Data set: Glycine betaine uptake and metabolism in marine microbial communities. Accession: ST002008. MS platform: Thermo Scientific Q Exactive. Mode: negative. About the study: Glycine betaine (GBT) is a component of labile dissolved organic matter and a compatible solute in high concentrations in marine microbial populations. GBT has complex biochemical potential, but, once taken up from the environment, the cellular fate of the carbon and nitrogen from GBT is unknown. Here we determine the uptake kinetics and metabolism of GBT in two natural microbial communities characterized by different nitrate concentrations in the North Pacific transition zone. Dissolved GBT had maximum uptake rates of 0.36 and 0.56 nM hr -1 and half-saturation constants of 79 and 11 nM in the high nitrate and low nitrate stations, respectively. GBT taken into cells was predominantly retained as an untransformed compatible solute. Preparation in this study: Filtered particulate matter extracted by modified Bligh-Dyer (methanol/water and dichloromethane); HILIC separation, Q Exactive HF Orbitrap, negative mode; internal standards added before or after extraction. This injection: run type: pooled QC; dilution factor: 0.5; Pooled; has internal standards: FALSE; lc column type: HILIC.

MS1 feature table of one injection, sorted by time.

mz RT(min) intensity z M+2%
95.0239 1.38 5.8e5 - -
150.0664 1.38 5.6e5 - -
177.0774 1.38 5.5e5 - -
138.0663 1.38 5.0e5 - -
147.0667 1.38 4.9e5 - -
99.0188 1.38 4.4e5 - -
96.0556 1.38 4.3e5 - -
175.0619 1.38 4.1e5 - -
108.0194 1.38 4.0e5 - -
134.0714 1.38 4.0e5 - -
135.0665 1.38 3.8e5 - -
162.0666 1.38 3.7e5 - -
189.0775 1.38 3.7e5 - -
108.0556 1.38 3.3e5 - -
121.0397 1.38 2.7e5 - -
72.9919 1.38 1.8e5 - -
61.0058 1.38 1.4e5 - -
228.9317 1.40 1.8e5 - -
141.0004 1.40 1.1e5 - -
136.8907 1.41 1.7e5 - -
283.6294 1.41 7.8e4 - -
60.8695 1.43 7.0e5 - -
61.0268 1.43 2.4e5 - -
238.1278 1.43 1.2e5 - -
178.9022 1.44 1.4e5 - -
87.0076 1.46 1.2e5 - -
123.9010 1.47 1.3e5 - -
188.9389 1.47 1.2e5 - -
115.0025 1.47 1.1e5 - -
60.9739 1.49 1.7e5 - -
133.0510 1.52 7.2e5 - -
171.0668 1.52 6.7e5 - -
157.0511 1.52 5.5e5 - -
144.0558 1.52 4.4e5 - -
198.0780 1.52 3.8e5 - -
200.0936 1.52 3.4e5 - -
177.0774 1.52 3.1e5 - -
173.0825 1.52 2.8e5 - -
216.0888 1.52 2.7e5 - -
202.0730 1.52 2.4e5 - -
149.0460 1.52 2.0e5 - -
213.0880 1.52 1.9e5 - -
93.0082 1.52 1.8e5 - -
161.0825 1.54 2.4e5 - -
125.0345 1.54 1.5e5 - -
157.0116 1.54 1.2e5 - -
141.0005 1.57 1.1e5 - -
66.0085 1.58 2.4e5 - -
60.9782 1.60 2.2e5 - -
89.0232 1.62 1.1e5 - -
61.0022 1.65 6.3e5 - -
227.8873 1.65 2.3e5 - -
280.2646 1.65 9.3e4 - -
317.1394 1.66 2.1e5 - -
135.0666 1.66 1.9e5 - -
72.9919 1.66 1.3e5 - -
311.1690 1.68 5.9e5 - -
297.1532 1.68 5.2e5 - -
265.1482 1.68 4.6e5 - -
325.1846 1.68 2.3e5 - -
115.0390 1.68 1.4e5 - -
68.0130 1.69 4.7e5 - -
111.0553 1.69 3.9e5 - -
114.0185 1.69 2.3e5 - -
562.8748 1.69 1.3e5 - -
87.0186 1.71 1.4e5 - -
100.0029 1.71 1.2e5 - -
80.9156 1.71 1.2e5 - -
251.0959 1.73 2.4e5 - -
178.9023 1.73 1.7e5 - -
239.1129 1.74 8.8e4 - -
241.2173 1.77 1.8e5 - -
128.0343 1.77 1.1e5 - -
247.1704 1.79 2.7e5 - -
253.2174 1.79 2.2e5 - -
560.8758 1.79 1.7e5 - -
60.9781 1.79 1.6e5 - -
118.9915 1.80 2.7e5 - -
239.1399 1.80 1.8e5 - -
215.1648 1.80 1.3e5 - -
122.9665 1.80 1.1e5 - -
171.1018 1.80 9.1e4 - -
165.9783 1.82 2.6e5 - -
60.9733 1.82 1.6e5 - -
281.2487 1.82 1.4e5 - -
245.9358 1.83 6.0e5 - -
227.2015 1.83 3.5e5 - -
201.1493 1.85 1.5e5 - -
221.1544 1.85 1.3e5 - -
188.9388 1.85 1.1e5 - -
82.0286 1.88 6.3e5 - -
136.0506 1.88 6.3e5 - -
134.0350 1.88 5.2e5 - -
110.0347 1.88 3.8e5 - -
187.1333 1.88 3.3e5 - -
96.0556 1.88 2.6e5 - -
172.0622 1.88 2.5e5 - -
97.0396 1.88 2.4e5 - -
93.0082 1.88 1.8e5 - -
74.0235 1.88 1.4e5 - -
96.0080 1.88 1.2e5 - -
185.1541 1.90 2.9e5 - -
60.9782 1.90 1.9e5 - -
214.0775 1.90 1.1e5 - -
253.1447 1.91 2.5e5 - -
209.1544 1.91 1.4e5 - -
133.0510 1.93 6.7e5 - -
105.0447 1.93 6.5e5 - -
120.0556 1.93 6.3e5 - -
130.0401 1.93 5.5e5 - -
121.0508 1.93 5.2e5 - -
171.0668 1.93 5.0e5 - -
131.0353 1.93 5.0e5 - -
157.0511 1.93 4.7e5 - -
144.0558 1.93 3.2e5 - -
146.0715 1.93 3.0e5 - -
173.0824 1.93 3.0e5 - -
122.0349 1.93 2.9e5 - -
175.0619 1.93 2.7e5 - -
162.0666 1.93 2.6e5 - -
173.0459 1.93 1.6e5 - -
217.1441 1.93 1.4e5 - -
119.0604 1.93 1.4e5 - -
137.9396 1.94 1.2e5 - -
60.8696 1.98 5.9e5 - -
239.0595 1.98 2.2e5 - -
60.9577 1.98 2.2e5 - -
146.9650 1.98 1.2e5 - -
89.0232 1.99 1.2e5 - -
214.0804 2.01 3.1e5 - -
227.8804 2.01 2.1e5 - -
138.0187 2.01 1.6e5 - -
65.0133 2.02 5.8e5 - -
121.0509 2.02 4.8e5 - -
159.1018 2.02 3.6e5 - -
231.9743 2.02 2.8e5 - -
92.0494 2.02 2.4e5 - -
141.0004 2.02 1.4e5 - -
115.0390 2.05 1.1e5 - -
213.9634 2.07 4.8e5 - -
185.0272 2.07 1.7e5 - -
227.1285 2.07 1.5e5 - -
163.0756 2.07 1.1e5 - -
281.2488 2.09 1.4e5 - -
100.9598 2.09 9.3e4 - -
112.9845 2.10 4.6e5 - -
89.0133 2.10 1.1e5 - -
120.0556 2.12 5.7e5 - -
121.0509 2.12 5.5e5 - -
118.0400 2.12 4.1e5 - -
159.0667 2.12 3.7e5 - -
171.0668 2.12 3.4e5 - -
149.0086 2.12 2.4e5 - -
166.0398 2.12 2.1e5 - -
92.0242 2.13 7.2e5 - -
81.0446 2.13 6.7e5 - -
145.0511 2.13 6.6e5 - -
68.0130 2.13 6.5e5 - -
163.0617 2.13 5.5e5 - -
148.0507 2.13 5.3e5 - -
122.0349 2.13 4.8e5 - -
147.0667 2.13 4.3e5 - -
61.0269 2.13 3.3e5 - -
124.0506 2.13 3.0e5 - -
96.0556 2.13 2.9e5 - -
107.0240 2.13 2.6e5 - -
138.0663 2.13 2.4e5 - -
97.0396 2.13 1.8e5 - -
215.1649 2.13 1.5e5 - -
137.9395 2.13 1.0e5 - -
61.0093 2.15 1.4e5 - -
165.9631 2.18 6.5e5 - -
185.1176 2.18 2.1e5 - -
149.0460 2.18 1.4e5 - -
96.0080 2.18 1.1e5 - -
145.0861 2.19 6.0e5 - -
121.0508 2.19 4.7e5 - -
146.0714 2.19 2.3e5 - -
115.0025 2.19 9.6e4 - -
202.1232 2.21 5.6e5 - -
180.0329 2.21 2.8e5 - -
227.8768 2.21 2.3e5 - -
137.0234 2.21 2.2e5 - -
60.8695 2.23 5.8e5 - -
179.0342 2.23 1.8e5 - -
200.0017 2.23 1.5e5 - -
175.0969 2.23 1.4e5 - -
165.9783 2.24 2.1e5 - -
187.0970 2.24 1.3e5 - -
183.1021 2.24 9.9e4 - -
170.0274 2.26 6.1e5 - -
171.0113 2.27 1.5e5 - -
242.1762 2.29 5.3e5 - -
84.0079 2.29 2.3e5 - -
201.1491 2.29 1.7e5 - -
336.3276 2.29 1.5e5 - -
154.0865 2.33 2.6e5 - -
171.1019 2.35 6.9e5 - -
139.0060 2.35 2.1e5 - -
199.0971 2.36 2.2e5 - -
92.0242 2.38 5.7e5 - -
61.0173 2.38 5.0e5 - -
121.0508 2.38 3.8e5 - -
99.0188 2.38 3.6e5 - -
95.0239 2.38 2.2e5 - -
97.0396 2.38 1.5e5 - -
138.0187 2.40 2.0e5 - -
239.1399 2.40 1.6e5 - -
60.8696 2.41 6.0e5 - -
61.0269 2.41 3.4e5 - -
183.1021 2.41 2.2e5 - -
187.1334 2.41 1.7e5 - -
61.9983 2.43 2.1e5 - -
169.0080 2.43 1.4e5 - -
96.0080 2.43 1.2e5 - -
170.0815 2.44 2.6e5 - -
61.0091 2.44 1.4e5 - -
189.1128 2.44 1.1e5 - -
239.1130 2.44 9.9e4 - -
132.0557 2.46 6.8e5 - -
163.0617 2.46 4.9e5 - -
130.0401 2.46 4.9e5 - -
133.0509 2.46 4.4e5 - -
136.0506 2.46 4.0e5 - -
150.0664 2.46 3.6e5 - -
82.0286 2.46 3.4e5 - -
124.0506 2.46 2.4e5 - -
74.0235 2.46 1.9e5 - -
114.0185 2.47 1.3e5 - -
61.0043 2.49 2.4e5 - -
135.0442 2.49 2.1e5 - -
228.9317 2.49 1.4e5 - -
325.1848 2.49 1.4e5 - -
150.0010 2.50 5.0e5 - -
173.0818 2.50 2.5e5 - -
96.9763 2.50 1.3e5 - -
205.1594 2.56 2.5e5 - -
121.0508 2.58 4.8e5 - -
162.9593 2.58 1.4e5 - -
100.0393 2.58 1.2e5 - -
239.1399 2.58 1.2e5 - -
122.9665 2.58 1.1e5 - -
96.9686 2.61 9.5e4 - -
149.0001 2.63 2.5e5 - -
120.0557 2.64 6.5e5 - -
96.9589 2.64 5.2e5 - -
173.1175 2.64 5.0e5 - -
148.0507 2.64 4.2e5 - -
118.0400 2.64 4.2e5 - -
185.0816 2.64 1.7e5 - -
104.0164 2.66 4.9e5 - -
577.3278 2.66 3.1e5 - -
93.0002 2.67 5.7e5 - -
513.3297 2.67 4.4e5 - -
227.8724 2.67 2.3e5 - -
115.0389 2.67 1.3e5 - -
159.1019 2.69 5.8e5 - -
157.0862 2.69 4.9e5 - -
143.0705 2.69 3.5e5 - -
312.1710 2.69 3.0e5 - -
128.0832 2.69 2.9e5 - -
213.0119 2.70 7.2e5 - -
129.0547 2.70 3.7e5 - -
243.1602 2.70 3.2e5 - -
72.0079 2.70 2.1e5 - -
288.1567 2.70 1.5e5 - -
186.1131 2.72 1.9e5 - -
89.0232 2.72 1.3e5 - -
118.9258 2.73 1.3e5 - -
87.0188 2.75 1.4e5 - -
85.0283 2.76 3.7e5 - -
165.0186 2.76 3.4e5 - -
188.0924 2.76 1.2e5 - -
90.9702 2.76 9.3e4 - -
87.0439 2.78 5.1e5 - -
96.9686 2.79 8.3e4 - -
325.1846 2.81 1.1e5 - -
133.9907 2.82 1.4e5 - -
141.0005 2.82 8.5e4 - -
61.0274 2.87 2.3e5 - -
227.8710 2.87 1.7e5 - -
145.0510 2.89 6.3e5 - -
136.0505 2.89 5.9e5 - -
68.0130 2.89 5.8e5 - -
121.0509 2.89 5.7e5 - -
82.0286 2.89 5.0e5 - -
148.0507 2.89 4.9e5 - -
110.0348 2.89 4.8e5 - -
81.0446 2.89 4.7e5 - -
123.0553 2.89 4.3e5 - -
163.0617 2.89 4.3e5 - -
105.0447 2.89 4.2e5 - -
95.0239 2.89 4.2e5 - -
171.0670 2.89 4.2e5 - -
122.0346 2.89 4.0e5 - -
130.0400 2.89 3.9e5 - -
134.0350 2.89 3.9e5 - -
137.0347 2.89 2.3e5 - -
108.0555 2.89 1.9e5 - -
213.0729 2.89 1.7e5 - -
61.0175 2.90 5.2e5 - -
157.0114 2.92 1.1e5 - -
78.9176 2.92 1.0e5 - -
116.9334 2.93 5.8e5 - -
92.0494 2.93 1.6e5 - -
105.9348 2.93 9.2e4 - -
164.0345 2.95 2.1e5 - -
134.8936 2.96 2.2e5 - -
100.0393 2.96 1.2e5 - -
122.9665 2.96 1.0e5 - -
102.0549 2.98 1.7e5 - -
281.2487 2.98 8.4e4 - -
188.9388 3.01 1.9e5 - -
99.0188 3.01 1.0e5 - -
60.9779 3.05 2.3e5 - -
117.0182 3.05 1.4e5 - -
128.0342 3.07 1.3e5 - -
213.0732 3.10 1.5e5 - -
172.9573 3.10 9.6e4 - -
80.0105 3.12 2.2e5 - -
325.1844 3.12 1.5e5 - -
239.1399 3.12 1.2e5 - -
61.0174 3.13 4.1e5 - -
157.0110 3.13 1.2e5 - -
78.9176 3.13 9.1e4 - -
162.9593 3.15 2.1e5 - -
60.9736 3.15 1.5e5 - -
96.9762 3.16 1.6e5 - -
87.0188 3.16 1.1e5 - -
227.8667 3.18 2.1e5 - -
60.8695 3.20 5.7e5 - -
89.0232 3.20 9.1e4 - -
82.0398 3.23 5.7e5 - -
92.0242 3.23 4.2e5 - -
136.0506 3.23 4.2e5 - -
145.0509 3.23 4.2e5 - -
120.0556 3.23 4.1e5 - -
163.0617 3.23 3.1e5 - -
150.0663 3.23 2.6e5 - -
111.0552 3.23 2.3e5 - -
95.0239 3.23 1.5e5 - -
60.9567 3.24 3.1e5 - -
105.0446 3.26 3.6e5 - -
281.2485 3.27 1.4e5 - -
80.9156 3.27 1.2e5 - -
110.9746 3.29 3.2e5 - -
61.0270 3.29 3.0e5 - -
172.9573 3.29 8.7e4 - -
99.0188 3.30 1.4e5 - -
61.0024 3.32 3.1e5 - -
60.8695 3.33 5.8e5 - -
61.0033 3.35 4.0e5 - -
325.1845 3.35 1.6e5 - -
336.3277 3.35 1.3e5 - -
138.0187 3.37 1.5e5 - -
120.0557 3.40 6.8e5 - -
92.0242 3.40 5.6e5 - -
134.0350 3.40 3.8e5 - -
65.0134 3.40 3.1e5 - -
147.0665 3.41 2.7e5 - -
239.1398 3.43 1.5e5 - -
82.9529 3.44 2.5e5 - -
125.0346 3.46 1.6e5 - -
141.0004 3.46 8.8e4 - -
186.0063 3.48 2.6e5 - -
61.0368 3.48 1.8e5 - -
227.8647 3.52 2.1e5 - -
123.9010 3.54 1.3e5 - -
60.8695 3.55 6.2e5 - -
60.9799 3.57 3.8e5 - -
82.0399 3.60 7.0e5 - -
92.0242 3.60 6.4e5 - -
145.0510 3.60 6.0e5 - -
121.0508 3.60 5.8e5 - -
137.0347 3.60 2.0e5 - -
61.0268 3.62 2.9e5 - -
80.0105 3.62 1.5e5 - -
281.2487 3.62 1.2e5 - -
129.0911 3.63 1.8e5 - -
172.9572 3.63 1.3e5 - -
96.9763 3.65 1.6e5 - -
311.1690 3.66 1.8e5 - -
87.0076 3.66 1.5e5 - -
95.0239 3.66 1.5e5 - -
325.1845 3.66 1.4e5 - -
61.0059 3.68 2.9e5 - -
117.0182 3.68 1.3e5 - -
61.0359 3.71 3.6e5 - -
294.9035 3.71 9.7e4 - -
256.2364 3.72 3.5e5 - -
228.9317 3.72 2.3e5 - -
154.0865 3.72 1.7e5 - -
141.0005 3.72 1.4e5 - -
61.0270 3.74 3.4e5 - -
227.8623 3.74 2.1e5 - -
163.0616 3.74 1.7e5 - -
80.9156 3.76 1.1e5 - -
60.8695 3.77 5.2e5 - -
92.0494 3.77 1.4e5 - -
100.0393 3.77 1.4e5 - -
